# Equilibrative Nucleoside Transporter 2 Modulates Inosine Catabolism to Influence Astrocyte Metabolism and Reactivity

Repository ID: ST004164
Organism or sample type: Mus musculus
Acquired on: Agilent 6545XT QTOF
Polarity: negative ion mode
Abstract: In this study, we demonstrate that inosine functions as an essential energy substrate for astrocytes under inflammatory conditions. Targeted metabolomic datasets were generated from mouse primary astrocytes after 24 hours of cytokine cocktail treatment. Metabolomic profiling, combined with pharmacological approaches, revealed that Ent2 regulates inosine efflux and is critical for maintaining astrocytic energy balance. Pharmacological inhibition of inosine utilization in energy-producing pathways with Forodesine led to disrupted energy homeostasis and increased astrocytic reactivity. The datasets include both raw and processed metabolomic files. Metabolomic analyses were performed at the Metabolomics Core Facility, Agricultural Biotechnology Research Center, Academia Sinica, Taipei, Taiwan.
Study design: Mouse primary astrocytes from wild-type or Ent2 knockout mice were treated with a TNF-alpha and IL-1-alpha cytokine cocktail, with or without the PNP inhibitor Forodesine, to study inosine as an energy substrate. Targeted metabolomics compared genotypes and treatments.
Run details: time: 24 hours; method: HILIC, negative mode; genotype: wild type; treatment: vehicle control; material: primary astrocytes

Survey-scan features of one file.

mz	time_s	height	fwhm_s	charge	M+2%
361.1	715	2.4e2	5	-	-
307.6	717	2.9e2	4	-	-
194.9	717	2.6e2	12	-	-
544.1	717	3.2e2	17	-	-
471.6	718	3.3e2	6	-	-
175.0	719	3.2e2	2	-	-
426.6	719	3.0e2	6	-	-
404.1	719	2.9e2	2	-	-
419.1	719	2.7e2	5	-	-
312.0	720	2.5e2	4	-	-
391.1	720	2.5e2	7	-	-
396.1	722	2.8e2	7	-	-
456.3	723	3.5e2	6	-	-
550.4	724	3.7e2	9	-	-
329.1	725	2.6e2	4	-	-
155.9	727	3.4e2	10	-	-
471.3	732	3.0e2	10	-	-
617.4	737	3.5e2	6	-	-
62.0	737	2.9e2	3	-	-
622.8	737	2.4e2	4	-	-
451.8	737	3.0e2	7	-	-
77.0	738	3.0e2	9	-	-
344.0	740	2.9e2	3	-	-
483.1	741	3.1e2	8	-	-
99.0	742	2.3e2	4	-	-
78.0	744	3.0e2	5	-	-
456.1	746	3.1e2	8	-	-
489.1	748	3.2e2	4	-	-
462.5	751	3.6e2	19	-	-
99.0	751	3.0e2	4	-	-
467.3	752	3.5e2	9	-	-
120.0	752	3.1e2	6	-	-
272.1	756	2.8e2	4	-	-
478.4	757	3.7e2	6	-	-
372.1	758	3.2e2	6	-	-
99.0	758	3.5e2	7	-	-
544.4	760	2.8e2	7	-	-
467.1	761	3.5e2	12	-	-
78.0	763	3.3e2	3	-	-
608.1	764	3.0e2	6	-	-
